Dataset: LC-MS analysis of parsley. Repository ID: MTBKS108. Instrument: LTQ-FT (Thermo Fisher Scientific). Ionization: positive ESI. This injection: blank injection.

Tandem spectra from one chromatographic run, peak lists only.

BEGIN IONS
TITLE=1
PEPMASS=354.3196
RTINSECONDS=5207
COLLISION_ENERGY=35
313.2990 100
331.2214 43
336.3029 8
295.1853 5
END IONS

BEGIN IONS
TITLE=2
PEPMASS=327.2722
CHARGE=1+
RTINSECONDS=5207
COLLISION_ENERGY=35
310.2085 100
309.2433 33
292.2808 5
227.2899 5
250.2484 5
228.2057 5
143.0517 5
282.3452 4
128.9327 4
213.0585 4
END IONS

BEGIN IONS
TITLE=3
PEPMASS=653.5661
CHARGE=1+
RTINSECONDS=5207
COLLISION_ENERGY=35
635.6083 100
323.1367 8
389.2582 6
621.3650 4
401.3453 4
617.5535 4
END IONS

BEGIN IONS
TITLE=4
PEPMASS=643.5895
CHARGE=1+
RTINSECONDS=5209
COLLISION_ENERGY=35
625.5485 100
596.9222 41
555.4671 31
608.3778 30
607.5135 29
640.3478 28
562.1215 28
219.0660 27
492.7992 22
331.0229 20
END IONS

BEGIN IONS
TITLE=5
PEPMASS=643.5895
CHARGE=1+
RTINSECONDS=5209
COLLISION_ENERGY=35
626.2888 100
635.9188 28
598.9764 28
609.3947 26
455.3039 22
627.1058 19
395.3912 16
387.4057 15
582.4539 15
315.0093 13
END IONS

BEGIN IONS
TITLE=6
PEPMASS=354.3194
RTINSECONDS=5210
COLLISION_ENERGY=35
313.2956 100
331.1444 53
336.2625 9
295.2794 8
END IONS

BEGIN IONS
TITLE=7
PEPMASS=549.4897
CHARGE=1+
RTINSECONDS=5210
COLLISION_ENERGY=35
531.2101 100
313.3592 67
238.9604 44
237.1595 33
531.8444 33
309.1347 33
503.1279 31
342.2633 24
487.8547 24
508.0673 23
END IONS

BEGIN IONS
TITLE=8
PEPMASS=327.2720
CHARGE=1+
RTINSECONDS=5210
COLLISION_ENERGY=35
310.2761 100
309.2354 37
213.1901 5
249.3069 5
297.2217 5
291.3204 4
214.1927 4
143.0037 4
250.3011 3
129.0520 3
END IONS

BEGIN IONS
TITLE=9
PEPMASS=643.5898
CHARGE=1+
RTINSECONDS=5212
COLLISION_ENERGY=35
627.6006 100
626.4128 89
608.0948 70
379.0942 36
560.9570 34
369.1199 32
550.6808 29
558.2513 29
415.4589 27
240.9618 26
END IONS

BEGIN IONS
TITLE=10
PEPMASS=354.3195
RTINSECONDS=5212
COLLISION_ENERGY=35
313.2656 100
331.1513 52
326.3863 13
336.3917 8
295.1529 5
END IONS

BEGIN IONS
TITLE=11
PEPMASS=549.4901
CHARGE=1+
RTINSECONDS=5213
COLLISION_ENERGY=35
531.4173 100
311.2825 21
502.9612 20
239.1437 16
540.1526 13
237.2010 12
313.2538 11
489.7380 8
254.9232 8
434.3295 6
END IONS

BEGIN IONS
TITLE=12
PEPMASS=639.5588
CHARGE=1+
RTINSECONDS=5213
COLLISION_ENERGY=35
621.4757 100
389.3486 78
611.5611 30
407.3038 25
387.1304 23
371.3505 22
209.2388 16
579.6094 15
406.4055 15
622.3261 12
END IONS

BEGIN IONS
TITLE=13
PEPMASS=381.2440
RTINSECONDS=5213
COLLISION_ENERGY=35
363.3197 100
340.0238 14
321.3318 4
337.2749 4
END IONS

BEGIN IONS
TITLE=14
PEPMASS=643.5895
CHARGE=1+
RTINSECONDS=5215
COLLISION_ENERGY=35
638.9456 100
626.7595 89
581.4966 87
626.0447 79
599.6599 76
634.8157 69
624.5875 62
609.6685 56
476.4312 56
595.4320 49
END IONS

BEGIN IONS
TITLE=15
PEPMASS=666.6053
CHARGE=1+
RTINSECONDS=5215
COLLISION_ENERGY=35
649.2833 100
650.0351 39
626.3765 28
642.0851 24
658.7780 23
480.9362 22
492.5894 19
314.7724 19
621.2713 18
403.2769 17
END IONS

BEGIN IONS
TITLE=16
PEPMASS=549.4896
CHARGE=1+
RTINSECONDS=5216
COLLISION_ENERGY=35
531.3333 100
237.1652 44
503.2348 21
328.2308 21
361.1714 21
239.2875 20
532.3677 17
435.4151 13
451.2347 11
491.3943 11
END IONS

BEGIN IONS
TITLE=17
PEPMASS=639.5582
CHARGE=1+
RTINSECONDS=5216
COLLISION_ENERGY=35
621.5013 100
389.3461 64
620.7578 24
407.1156 22
371.3304 19
597.9940 16
589.1135 16
485.3477 13
622.3232 10
604.4029 9
END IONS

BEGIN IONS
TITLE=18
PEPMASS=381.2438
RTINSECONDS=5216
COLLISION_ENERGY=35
363.2872 100
339.9667 8
321.1927 3
319.3477 3
337.2568 3
END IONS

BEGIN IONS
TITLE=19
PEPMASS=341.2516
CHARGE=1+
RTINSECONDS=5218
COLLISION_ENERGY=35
323.3427 100
247.2009 7
305.3197 4
135.1074 4
END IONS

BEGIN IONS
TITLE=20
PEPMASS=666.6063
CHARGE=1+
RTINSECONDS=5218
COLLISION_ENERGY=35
649.1970 100
649.8535 98
626.2057 44
439.4686 37
469.2705 36
645.3409 25
629.5894 24
609.7332 22
608.8579 20
621.0412 19
END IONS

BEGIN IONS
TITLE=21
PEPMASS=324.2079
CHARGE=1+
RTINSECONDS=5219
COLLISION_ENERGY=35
268.1163 100
212.1206 4
END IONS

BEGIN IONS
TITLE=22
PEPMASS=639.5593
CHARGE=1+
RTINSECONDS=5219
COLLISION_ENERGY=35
621.6198 100
389.2424 94
407.0204 42
371.2560 18
369.1719 15
616.1315 15
513.5358 12
609.4446 12
203.1405 8
233.2818 8
END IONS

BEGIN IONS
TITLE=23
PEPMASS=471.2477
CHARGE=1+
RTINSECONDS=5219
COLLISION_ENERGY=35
430.2439 100
217.9122 68
176.9242 28
453.4281 20
447.8440 15
413.3003 13
200.8607 12
409.7050 11
411.5000 10
399.3138 9
END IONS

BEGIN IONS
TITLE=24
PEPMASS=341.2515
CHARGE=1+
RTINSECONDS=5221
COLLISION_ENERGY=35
323.2542 100
247.3065 8
135.0792 5
121.0377 4
299.2451 3
305.3276 3
END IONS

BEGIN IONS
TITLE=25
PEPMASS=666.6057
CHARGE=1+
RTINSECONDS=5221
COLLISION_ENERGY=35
649.2924 100
650.0740 33
481.3512 32
658.4576 26
644.8850 21
590.1355 20
507.5000 20
357.1791 18
337.8298 18
227.1144 18
END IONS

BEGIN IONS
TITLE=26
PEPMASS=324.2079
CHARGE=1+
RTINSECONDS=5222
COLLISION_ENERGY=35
268.1367 100
END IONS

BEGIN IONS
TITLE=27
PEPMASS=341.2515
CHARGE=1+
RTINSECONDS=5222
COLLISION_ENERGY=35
325.2619 100
307.2009 7
315.2917 5
301.3321 4
123.0538 3
247.1411 3
END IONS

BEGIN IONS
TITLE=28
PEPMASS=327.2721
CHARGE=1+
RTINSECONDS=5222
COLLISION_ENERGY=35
311.2404 100
310.3418 14
283.2073 7
288.0599 6
297.3676 5
187.1851 5
309.2837 5
252.8414 4
237.0643 4
148.8994 3
END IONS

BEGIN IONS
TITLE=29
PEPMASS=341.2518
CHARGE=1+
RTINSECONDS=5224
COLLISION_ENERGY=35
323.2845 100
247.2849 6
305.2256 5
135.0918 4
121.0457 4
172.9211 4
149.1245 3
END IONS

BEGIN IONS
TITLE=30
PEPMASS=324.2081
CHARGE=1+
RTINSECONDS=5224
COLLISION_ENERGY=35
268.1463 100
END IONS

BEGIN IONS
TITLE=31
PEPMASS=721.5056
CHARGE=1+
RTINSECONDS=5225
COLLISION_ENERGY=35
702.8941 100
622.5894 32
549.4125 29
661.7219 28
712.2824 27
429.6979 20
513.4536 20
659.4301 19
621.3593 17
703.5935 17
END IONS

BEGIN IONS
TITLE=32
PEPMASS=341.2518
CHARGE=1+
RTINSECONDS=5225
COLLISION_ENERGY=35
325.2913 100
307.2215 8
END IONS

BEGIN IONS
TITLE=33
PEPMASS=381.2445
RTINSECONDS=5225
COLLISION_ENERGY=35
363.3595 100
339.7520 14
362.7025 7
259.2670 3
321.3299 3
372.1764 3
END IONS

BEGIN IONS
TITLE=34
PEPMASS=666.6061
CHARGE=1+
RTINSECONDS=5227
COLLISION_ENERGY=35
648.4398 100
658.5211 79
649.9471 54
565.6342 35
472.7214 31
631.2229 30
559.2617 26
431.7665 25
618.5883 22
270.1206 21
END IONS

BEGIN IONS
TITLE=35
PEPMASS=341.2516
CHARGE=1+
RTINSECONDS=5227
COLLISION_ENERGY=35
325.3303 100
324.3408 26
307.3231 6
301.8982 3
END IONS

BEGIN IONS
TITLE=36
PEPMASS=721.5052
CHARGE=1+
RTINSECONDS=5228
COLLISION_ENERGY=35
703.5368 100
697.8293 94
350.3845 52
679.1150 52
712.9001 52
621.3758 49
436.1838 47
668.2519 44
359.1729 44
346.0665 33
END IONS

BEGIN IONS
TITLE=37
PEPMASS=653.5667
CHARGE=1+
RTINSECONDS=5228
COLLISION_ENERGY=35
635.4865 100
383.4124 12
389.3109 5
371.4062 4
332.9665 4
617.4399 4
608.4254 3
611.8273 3
END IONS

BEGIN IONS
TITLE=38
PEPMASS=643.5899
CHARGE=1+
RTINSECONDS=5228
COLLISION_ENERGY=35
627.8209 100
564.4035 70
499.4149 60
465.1933 43
631.3832 43
391.3203 35
496.0487 33
461.4856 30
622.3405 30
561.4537 27
END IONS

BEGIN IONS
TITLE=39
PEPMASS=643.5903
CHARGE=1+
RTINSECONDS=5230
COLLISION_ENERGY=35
625.3514 100
601.5801 56
307.0758 41
605.1727 36
228.1058 34
400.2170 34
321.2483 32
607.3956 30
467.3531 29
490.3458 25
END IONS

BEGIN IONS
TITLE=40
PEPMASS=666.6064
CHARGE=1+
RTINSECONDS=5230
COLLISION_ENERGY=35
648.5029 100
394.4060 54
635.1317 36
608.1223 34
420.3781 32
657.3547 25
405.2449 23
580.9782 21
532.5320 19
642.9017 18
END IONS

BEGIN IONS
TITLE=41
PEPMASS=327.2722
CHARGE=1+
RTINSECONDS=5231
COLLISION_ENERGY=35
310.2290 100
309.3075 31
249.1823 7
214.1423 5
228.1519 5
129.0070 4
282.3434 4
213.0694 4
142.9495 4
268.3256 4
END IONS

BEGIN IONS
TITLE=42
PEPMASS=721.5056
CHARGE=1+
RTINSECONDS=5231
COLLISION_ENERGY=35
702.9301 100
703.5378 64
704.6843 43
711.8366 24
653.2418 23
586.1576 20
493.4811 19
674.3922 19
692.7460 19
519.2817 19
END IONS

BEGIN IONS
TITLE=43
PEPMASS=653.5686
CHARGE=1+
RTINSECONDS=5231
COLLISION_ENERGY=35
635.7188 100
383.3242 13
401.3072 10
389.3939 7
635.1127 5
617.7053 5
341.0495 5
215.1982 4
544.8882 3
439.3044 3
END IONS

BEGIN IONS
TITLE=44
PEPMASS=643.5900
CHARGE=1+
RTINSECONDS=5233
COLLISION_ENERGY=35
625.6749 100
471.1833 27
510.9109 26
336.6597 26
602.1038 26
592.7487 23
600.4780 22
409.1420 21
293.3607 17
335.3188 17
END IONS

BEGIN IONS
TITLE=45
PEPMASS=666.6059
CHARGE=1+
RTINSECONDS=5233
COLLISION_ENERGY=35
648.6816 100
648.0081 94
625.3494 66
587.4395 54
490.6541 50
631.5455 38
633.9618 33
423.3459 33
650.6836 31
617.3947 31
END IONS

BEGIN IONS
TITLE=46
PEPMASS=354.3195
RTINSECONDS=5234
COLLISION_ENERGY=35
313.2318 100
331.1373 48
326.3987 10
295.2350 8
336.2936 8
END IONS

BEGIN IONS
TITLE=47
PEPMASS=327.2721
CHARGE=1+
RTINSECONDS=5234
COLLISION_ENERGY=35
310.2831 100
309.3629 55
250.3159 8
214.2176 7
141.0455 5
128.9981 5
249.2292 5
213.0773 5
227.1466 4
155.0419 3
END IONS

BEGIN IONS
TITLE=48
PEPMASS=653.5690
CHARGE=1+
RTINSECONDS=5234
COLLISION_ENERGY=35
635.6889 100
635.0768 14
401.3678 5
383.3380 5
599.6523 3
355.3362 3
END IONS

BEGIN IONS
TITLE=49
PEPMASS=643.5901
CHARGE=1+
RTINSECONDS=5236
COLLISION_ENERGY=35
625.3376 100
597.2095 36
620.5109 28
599.5612 23
561.7401 22
284.3249 19
621.3078 16
283.1099 16
555.6960 16
626.2941 13
END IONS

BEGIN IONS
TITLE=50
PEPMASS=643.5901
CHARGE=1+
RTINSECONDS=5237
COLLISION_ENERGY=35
626.5894 100
635.1445 58
397.3812 53
392.3384 51
618.7472 41
562.0659 34
532.7547 27
415.1617 25
591.3917 22
334.9641 22
END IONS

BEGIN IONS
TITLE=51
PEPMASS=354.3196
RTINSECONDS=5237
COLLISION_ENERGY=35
313.2450 100
331.1434 49
336.2252 9
295.1534 8
END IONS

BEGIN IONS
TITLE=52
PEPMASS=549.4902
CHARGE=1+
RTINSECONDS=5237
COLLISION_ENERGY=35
531.2524 100
239.2625 55
503.1990 34
532.0667 26
521.4114 25
496.2596 24
257.2352 20
463.4966 19
313.2772 17
528.9581 16
END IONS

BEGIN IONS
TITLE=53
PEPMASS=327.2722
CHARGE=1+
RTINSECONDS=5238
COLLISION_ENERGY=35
310.2114 100
309.2660 42
249.2016 7
155.0671 6
128.9256 5
142.9508 4
228.1252 4
227.2486 3
213.2069 3
214.1437 3
END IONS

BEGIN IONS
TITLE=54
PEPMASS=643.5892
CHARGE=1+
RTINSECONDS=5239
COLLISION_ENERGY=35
626.1523 100
370.1180 33
627.2446 31
621.9412 30
416.3124 27
602.9373 27
379.4219 25
552.5056 25
234.1575 23
399.4079 22
END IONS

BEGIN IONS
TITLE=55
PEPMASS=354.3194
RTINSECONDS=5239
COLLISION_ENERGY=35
313.1860 100
331.1325 51
295.3341 8
336.2949 7
END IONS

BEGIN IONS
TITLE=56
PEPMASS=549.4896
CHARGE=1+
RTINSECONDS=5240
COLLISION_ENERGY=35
531.1826 100
239.2219 50
539.6019 24
367.3000 19
503.3491 16
491.0525 15
525.7830 12
488.6981 12
517.4395 9
508.3148 9
END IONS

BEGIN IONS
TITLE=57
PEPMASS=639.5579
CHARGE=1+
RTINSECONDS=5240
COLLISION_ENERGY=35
621.4107 100
389.3200 56
371.2383 30
406.8414 30
387.2868 15
611.7609 13
622.5004 10
598.0494 10
369.2531 9
467.4016 7
END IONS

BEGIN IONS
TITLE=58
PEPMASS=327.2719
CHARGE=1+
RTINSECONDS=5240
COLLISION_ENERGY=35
311.3518 100
253.0776 7
268.7255 5
215.1088 4
187.2167 4
251.0319 3
END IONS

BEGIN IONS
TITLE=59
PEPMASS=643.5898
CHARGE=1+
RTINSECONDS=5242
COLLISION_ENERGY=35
626.4585 100
627.3307 46
383.9382 32
598.4335 22
577.4280 22
592.9090 21
609.5174 20
616.4370 20
584.1141 18
357.0873 16
END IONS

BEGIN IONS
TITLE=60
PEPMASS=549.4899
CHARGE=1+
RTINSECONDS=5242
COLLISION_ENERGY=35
531.3785 100
239.1406 95
503.2488 49
525.8635 38
489.1956 23
309.3699 21
513.4819 19
254.0815 18
313.2974 16
310.2899 15
END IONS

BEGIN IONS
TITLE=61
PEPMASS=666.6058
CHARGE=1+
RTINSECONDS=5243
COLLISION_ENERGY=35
649.5611 100
565.5287 66
537.4258 42
459.1647 37
270.0952 37
417.3682 37
269.1542 25
475.2394 25
463.3715 22
386.3255 21
END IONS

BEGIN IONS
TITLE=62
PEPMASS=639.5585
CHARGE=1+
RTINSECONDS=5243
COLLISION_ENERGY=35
621.4746 100
611.4797 40
406.9985 32
387.2706 31
369.3842 21
622.5109 21
595.3582 21
555.4424 12
546.4585 11
572.8099 10
END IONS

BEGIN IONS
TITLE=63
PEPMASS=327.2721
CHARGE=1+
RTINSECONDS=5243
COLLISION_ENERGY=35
311.1843 100
310.1817 22
251.1592 9
283.1541 8
187.1831 8
252.9273 7
297.3339 6
288.1110 5
215.1331 4
308.1816 4
END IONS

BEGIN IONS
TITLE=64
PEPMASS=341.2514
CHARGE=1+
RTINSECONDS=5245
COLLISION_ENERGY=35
323.2405 100
247.3061 6
135.0289 4
END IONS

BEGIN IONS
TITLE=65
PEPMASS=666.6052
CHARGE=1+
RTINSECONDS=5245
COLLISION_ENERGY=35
649.3401 100
595.8500 22
626.3734 18
658.8022 17
431.4453 13
297.3569 12
403.4809 11
485.3564 10
417.9836 10
569.8681 9
END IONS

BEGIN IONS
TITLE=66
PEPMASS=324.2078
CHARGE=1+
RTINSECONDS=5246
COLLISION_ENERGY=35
268.2292 100
212.0745 4
END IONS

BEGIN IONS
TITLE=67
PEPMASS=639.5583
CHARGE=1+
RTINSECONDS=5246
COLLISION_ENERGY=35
621.6628 100
389.1844 75
387.1750 39
406.9722 37
611.5477 30
620.7790 15
311.1658 14
421.2114 13
371.0872 12
232.8874 9
END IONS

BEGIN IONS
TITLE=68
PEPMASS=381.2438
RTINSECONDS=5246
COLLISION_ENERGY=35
363.3145 100
339.8369 15
353.3620 5
335.2306 4
357.7605 3
END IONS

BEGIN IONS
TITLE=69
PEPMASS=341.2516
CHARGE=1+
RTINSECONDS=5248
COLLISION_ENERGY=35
323.2872 100
247.2211 6
305.2687 4
121.0316 4
135.1105 4
END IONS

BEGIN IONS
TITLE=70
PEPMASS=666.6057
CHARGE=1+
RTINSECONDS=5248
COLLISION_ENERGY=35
649.4426 100
644.8454 33
407.3857 17
651.0416 15
632.0901 13
569.6811 12
480.3356 11
635.0158 11
633.5364 11
624.6176 11
END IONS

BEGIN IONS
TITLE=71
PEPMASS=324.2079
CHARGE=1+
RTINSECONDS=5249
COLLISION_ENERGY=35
268.1463 100
212.0442 4
END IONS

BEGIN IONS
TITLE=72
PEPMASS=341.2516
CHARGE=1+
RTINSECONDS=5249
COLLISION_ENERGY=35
325.3084 100
324.3903 35
307.3499 7
END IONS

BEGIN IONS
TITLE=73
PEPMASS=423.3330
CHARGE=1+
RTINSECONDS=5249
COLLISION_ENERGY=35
173.0502 100
405.3271 96
251.2736 22
377.2541 18
365.1753 13
406.2843 11
231.1618 10
391.7542 9
399.3211 9
404.7224 8
END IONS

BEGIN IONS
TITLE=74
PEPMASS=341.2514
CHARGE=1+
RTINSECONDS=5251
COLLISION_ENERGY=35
323.3567 100
135.0052 4
120.9919 4
299.2340 4
305.2789 3
END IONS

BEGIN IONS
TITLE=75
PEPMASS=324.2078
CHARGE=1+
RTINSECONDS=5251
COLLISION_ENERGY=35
268.1273 100
212.1354 3
END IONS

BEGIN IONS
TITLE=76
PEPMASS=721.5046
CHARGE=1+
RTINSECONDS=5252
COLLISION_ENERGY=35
703.8140 100
702.5275 80
564.1992 65
583.4448 58
677.8758 37
679.2536 34
420.0916 32
657.3208 30
571.4102 27
494.9360 18
END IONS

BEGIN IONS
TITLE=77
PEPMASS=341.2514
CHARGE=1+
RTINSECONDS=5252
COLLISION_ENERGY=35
325.2859 100
307.3044 6
301.3204 4
315.3170 4
END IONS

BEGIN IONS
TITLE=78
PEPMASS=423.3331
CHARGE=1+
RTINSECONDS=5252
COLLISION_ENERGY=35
173.0341 100
405.4275 50
175.0228 20
230.8425 18
381.9919 16
366.0023 13
406.6578 11
298.1669 9
365.1839 9
404.3439 8
END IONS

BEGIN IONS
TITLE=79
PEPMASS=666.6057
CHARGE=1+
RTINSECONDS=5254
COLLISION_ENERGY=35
648.1335 100
648.9772 99
657.2786 56
626.0312 52
634.3148 47
594.4916 44
568.9135 44
398.4739 41
538.3173 36
551.3470 36
END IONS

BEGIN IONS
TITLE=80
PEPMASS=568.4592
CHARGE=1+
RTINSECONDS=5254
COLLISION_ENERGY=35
368.3682 100
END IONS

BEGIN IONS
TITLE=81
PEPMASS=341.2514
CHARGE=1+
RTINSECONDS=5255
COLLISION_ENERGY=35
325.3618 100
307.2762 6
315.3504 5
END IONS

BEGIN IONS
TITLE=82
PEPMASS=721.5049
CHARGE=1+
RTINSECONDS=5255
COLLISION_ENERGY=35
703.2985 100
533.5044 17
609.7999 16
607.6054 15
698.7333 15
579.5372 15
272.0387 15
528.1987 11
631.9020 11
421.4515 9
END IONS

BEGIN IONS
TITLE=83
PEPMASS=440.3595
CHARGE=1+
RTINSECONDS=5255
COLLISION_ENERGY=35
423.2508 100
422.4586 37
394.2122 8
395.0413 8
421.4303 5
313.9177 4
231.0685 4
351.3157 4
391.2579 4
411.3044 4
END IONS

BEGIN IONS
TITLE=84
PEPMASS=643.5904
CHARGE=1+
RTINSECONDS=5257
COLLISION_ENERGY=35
625.4280 100
468.3031 54
335.4130 52
545.6586 48
425.3184 46
389.3879 41
579.4578 38
332.9359 34
332.2776 34
267.1017 29
END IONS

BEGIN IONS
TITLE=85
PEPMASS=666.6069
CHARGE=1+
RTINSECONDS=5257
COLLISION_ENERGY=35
648.4421 100
621.6373 35
438.2540 33
649.5370 31
624.7634 25
625.4276 25
224.9844 22
659.3530 22
370.8418 19
630.7857 19
END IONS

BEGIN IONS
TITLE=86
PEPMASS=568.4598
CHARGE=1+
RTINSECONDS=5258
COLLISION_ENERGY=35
368.3967 100
311.3464 10
END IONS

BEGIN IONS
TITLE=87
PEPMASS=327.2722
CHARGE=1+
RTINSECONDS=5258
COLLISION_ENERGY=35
310.2769 100
309.2388 36
128.9940 7
282.2465 5
250.2817 5
213.1469 5
249.2097 5
214.1622 3
228.1166 3
297.0231 3
END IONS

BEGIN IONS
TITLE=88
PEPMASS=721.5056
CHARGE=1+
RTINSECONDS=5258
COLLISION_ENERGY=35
703.0516 100
703.6544 91
698.0901 59
591.5980 46
632.5346 31
443.1116 29
635.6653 23
676.3279 23
579.4977 23
617.4469 21
END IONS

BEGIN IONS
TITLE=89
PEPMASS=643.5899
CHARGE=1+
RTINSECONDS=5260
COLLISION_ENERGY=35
625.2088 100
625.8763 94
602.1419 80
597.0798 59
569.9770 49
628.9098 45
459.3289 45
589.6496 42
209.9075 42
567.2264 39
END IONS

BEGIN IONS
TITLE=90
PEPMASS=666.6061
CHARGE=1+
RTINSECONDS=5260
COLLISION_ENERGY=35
648.7778 100
647.6300 36
554.9575 34
632.5724 32
584.8619 30
614.9002 29
575.9981 28
650.3249 27
495.3776 26
532.8532 24
END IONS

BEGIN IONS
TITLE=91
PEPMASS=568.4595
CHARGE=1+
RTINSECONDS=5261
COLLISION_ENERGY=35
368.3994 100
394.4373 3
END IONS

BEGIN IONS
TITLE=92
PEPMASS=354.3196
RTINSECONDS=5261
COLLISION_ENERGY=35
313.2043 100
331.1105 53
336.3313 8
295.2640 6
END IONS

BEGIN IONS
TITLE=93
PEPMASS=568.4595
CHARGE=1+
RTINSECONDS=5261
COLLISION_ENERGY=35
368.3809 100
369.4342 24
END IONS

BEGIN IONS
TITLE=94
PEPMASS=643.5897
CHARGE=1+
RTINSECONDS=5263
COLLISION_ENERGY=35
634.4017 100
625.7750 83
439.3611 41
232.9729 38
472.4483 35
327.1464 28
619.0814 25
449.3778 23
224.1283 23
557.5678 23
END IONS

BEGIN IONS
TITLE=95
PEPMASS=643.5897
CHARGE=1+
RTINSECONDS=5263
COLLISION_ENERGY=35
626.5233 100
635.1191 71
602.9252 20
627.1883 20
580.2860 17
581.0665 16
327.2102 15
612.5654 15
329.2252 14
608.8132 12
END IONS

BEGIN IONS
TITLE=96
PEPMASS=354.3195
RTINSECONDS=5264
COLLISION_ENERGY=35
313.1760 100
331.0802 50
336.3515 7
295.2360 5
END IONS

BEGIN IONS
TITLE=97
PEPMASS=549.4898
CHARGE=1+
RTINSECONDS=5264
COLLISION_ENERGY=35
531.3056 100
239.1126 35
530.6564 34
309.2937 31
237.1704 24
489.3895 21
491.5152 20
492.9192 18
507.9500 16
525.9734 13
END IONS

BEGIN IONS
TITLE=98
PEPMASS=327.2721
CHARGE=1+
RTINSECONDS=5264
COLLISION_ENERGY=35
310.2259 100
309.2552 32
282.3143 6
214.1918 5
249.2947 4
213.1722 4
286.2633 4
292.3358 4
291.3026 3
111.0170 3
END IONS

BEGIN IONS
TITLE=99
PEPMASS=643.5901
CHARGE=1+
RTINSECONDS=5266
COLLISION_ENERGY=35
626.5094 100
595.2740 39
627.1849 34
624.4611 33
541.1335 28
603.2032 24
577.0253 23
601.9843 21
607.8847 18
536.1193 17
END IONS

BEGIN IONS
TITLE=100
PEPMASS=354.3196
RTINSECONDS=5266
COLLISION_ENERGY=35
313.3284 100
331.0983 48
336.3297 8
295.3078 7
END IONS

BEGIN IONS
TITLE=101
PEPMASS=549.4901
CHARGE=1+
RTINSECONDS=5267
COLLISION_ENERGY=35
239.2874 100
530.7779 98
531.5315 67
296.3436 43
264.9880 35
476.4174 27
313.2580 25
386.1088 22
309.6660 22
539.8925 21
END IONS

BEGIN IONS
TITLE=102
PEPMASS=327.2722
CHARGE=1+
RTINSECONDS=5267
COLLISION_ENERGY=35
310.3191 100
309.2302 44
250.2785 6
282.2940 6
213.1277 6
129.0347 5
297.1672 5
214.0197 4
227.1986 4
291.1688 3
END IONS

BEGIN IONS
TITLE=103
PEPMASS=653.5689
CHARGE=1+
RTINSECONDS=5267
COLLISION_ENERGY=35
635.7224 100
635.0452 13
383.3202 13
403.4307 9
599.6175 5
387.0950 5
481.3274 5
460.1622 3
639.1265 3
457.3106 3
END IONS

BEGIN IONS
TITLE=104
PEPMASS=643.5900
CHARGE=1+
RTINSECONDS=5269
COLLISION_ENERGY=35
626.7753 100
636.0035 34
501.2858 34
608.3056 32
535.7051 27
546.1591 27
219.2543 25
405.3941 22
590.2664 22
599.5218 19
END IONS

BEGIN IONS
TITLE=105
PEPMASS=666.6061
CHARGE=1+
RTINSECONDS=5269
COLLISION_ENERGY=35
649.6011 100
311.3685 16
504.9850 13
340.9535 11
431.4185 11
444.7430 10
650.6306 10
550.2726 10
569.6909 10
523.2853 10
END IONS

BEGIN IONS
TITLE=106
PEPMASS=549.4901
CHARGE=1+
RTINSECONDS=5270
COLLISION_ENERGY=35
531.4608 100
238.9719 47
503.1349 34
237.2376 33
520.0423 29
508.2670 24
504.4870 20
505.2735 20
532.4077 20
515.1335 18
END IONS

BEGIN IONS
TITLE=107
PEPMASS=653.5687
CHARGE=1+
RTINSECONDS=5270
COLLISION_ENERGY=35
635.5475 100
383.4490 10
636.5086 8
389.3273 6
443.4930 5
407.1584 5
626.1743 4
END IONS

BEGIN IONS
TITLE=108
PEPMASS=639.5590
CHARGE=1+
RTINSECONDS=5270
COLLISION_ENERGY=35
621.4786 100
389.4189 91
406.8218 49
387.0671 32
611.5992 23
437.2208 14
579.0726 14
545.2330 10
594.5500 9
519.1894 8
END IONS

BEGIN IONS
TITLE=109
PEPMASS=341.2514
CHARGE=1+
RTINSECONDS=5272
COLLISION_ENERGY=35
323.2996 100
247.2504 7
135.0372 4
299.2305 4
120.9809 4
305.3259 3
173.0590 3
END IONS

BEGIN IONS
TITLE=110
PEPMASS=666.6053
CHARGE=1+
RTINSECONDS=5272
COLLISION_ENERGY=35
649.3260 100
481.9399 46
540.0672 36
621.9650 32
610.1414 28
568.0283 27
461.5435 24
632.0129 23
643.2153 21
590.6718 20
END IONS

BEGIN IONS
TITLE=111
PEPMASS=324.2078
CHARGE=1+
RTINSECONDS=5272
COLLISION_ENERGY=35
268.1440 100
212.1086 3
END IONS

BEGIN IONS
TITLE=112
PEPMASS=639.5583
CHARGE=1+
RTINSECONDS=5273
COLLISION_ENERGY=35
389.3596 100
621.4695 70
406.8848 34
611.5811 25
387.2753 22
330.3463 14
391.2632 12
541.2674 12
386.6619 11
610.5054 8
END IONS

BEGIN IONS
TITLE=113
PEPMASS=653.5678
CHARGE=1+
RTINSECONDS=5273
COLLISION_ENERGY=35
635.6373 100
383.3059 17
636.4959 7
389.2755 6
371.3457 6
END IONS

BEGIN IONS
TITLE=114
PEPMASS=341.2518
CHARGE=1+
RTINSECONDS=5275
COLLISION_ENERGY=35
323.2320 100
247.2701 8
135.0694 4
120.9493 4
305.2961 4
299.2944 4
157.0360 4
END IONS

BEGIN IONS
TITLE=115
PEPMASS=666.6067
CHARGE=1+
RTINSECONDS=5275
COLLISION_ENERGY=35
649.5865 100
469.4667 18
402.7089 18
646.0777 14
631.6946 12
312.9472 11
533.3547 11
640.3278 10
569.4969 10
661.8262 9
END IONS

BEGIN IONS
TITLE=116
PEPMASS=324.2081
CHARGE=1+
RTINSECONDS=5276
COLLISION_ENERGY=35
268.2191 100
212.0532 3
END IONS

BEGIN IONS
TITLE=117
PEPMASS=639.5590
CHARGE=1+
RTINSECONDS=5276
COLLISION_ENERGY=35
621.4833 100
389.3224 85
371.3812 33
406.9700 27
387.2451 18
611.4662 17
622.4443 16
551.8879 16
369.3732 13
218.9640 11
END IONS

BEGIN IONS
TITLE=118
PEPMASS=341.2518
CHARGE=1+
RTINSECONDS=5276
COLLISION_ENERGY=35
325.3766 100
324.3863 38
314.3626 12
315.3711 4
307.2816 4
END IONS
